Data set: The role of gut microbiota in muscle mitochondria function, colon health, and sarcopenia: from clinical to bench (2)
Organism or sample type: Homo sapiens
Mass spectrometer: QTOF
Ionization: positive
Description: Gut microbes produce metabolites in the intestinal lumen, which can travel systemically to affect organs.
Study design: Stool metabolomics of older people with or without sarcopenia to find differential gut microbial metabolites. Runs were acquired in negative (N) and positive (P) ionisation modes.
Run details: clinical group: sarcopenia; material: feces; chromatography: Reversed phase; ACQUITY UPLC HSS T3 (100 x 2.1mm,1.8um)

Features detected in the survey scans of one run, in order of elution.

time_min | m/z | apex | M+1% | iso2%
0.84 | 194.1 | 8.4e2 | - | -
0.84 | 176.1 | 6.7e2 | - | -
0.84 | 197.1 | 5.7e2 | - | -
0.84 | 149.1 | 5.5e2 | - | -
0.84 | 311.2 | 5.1e2 | - | -
0.84 | 252.2 | 4.9e2 | - | -
0.85 | 168.1 | 2.2e3 | - | -
0.85 | 258.0 | 7.7e2 | - | -
0.85 | 296.1 | 6.9e2 | - | -
0.85 | 200.2 | 6.3e2 | - | -
0.85 | 195.1 | 5.9e2 | - | -
0.85 | 189.2 | 4.2e2 | - | -
0.86 | 150.1 | 6.2e2 | - | -
0.87 | 274.1 | 4.8e2 | - | -
0.88 | 399.0 | 1.3e3 | 35 | -
0.88 | 75.1 | 1.1e3 | - | -
0.88 | 403.0 | 9.8e2 | - | -
0.89 | 225.0 | 2.3e3 | - | -
0.89 | 523.0 | 9.9e2 | 51 | -
0.89 | 73.1 | 9.3e2 | - | -
0.89 | 317.0 | 7.7e2 | - | -
0.89 | 226.0 | 6.4e2 | - | -
0.89 | 525.0 | 5.7e2 | - | -
0.89 | 447.0 | 4.4e2 | - | -
0.89 | 543.0 | 3.5e2 | - | -
0.89 | 481.0 | 3.3e2 | - | -
0.90 | 461.0 | 1.7e3 | 36 | -
0.90 | 539.0 | 1.5e3 | 40 | 24
0.90 | 100.1 | 1.4e3 | - | -
0.90 | 477.0 | 1.4e3 | - | -
0.90 | 417.0 | 1.2e3 | - | -
0.90 | 323.0 | 1.2e3 | 28 | 25
0.90 | 117.0 | 1.2e3 | - | -
0.90 | 555.0 | 8.1e2 | - | -
0.90 | 463.0 | 7.1e2 | - | -
0.90 | 445.0 | 7.1e2 | - | -
0.90 | 262.1 | 7.0e2 | - | -
0.90 | 541.0 | 6.8e2 | - | -
0.90 | 561.0 | 4.2e2 | - | -
0.91 | 95.1 | 1.5e3 | - | -
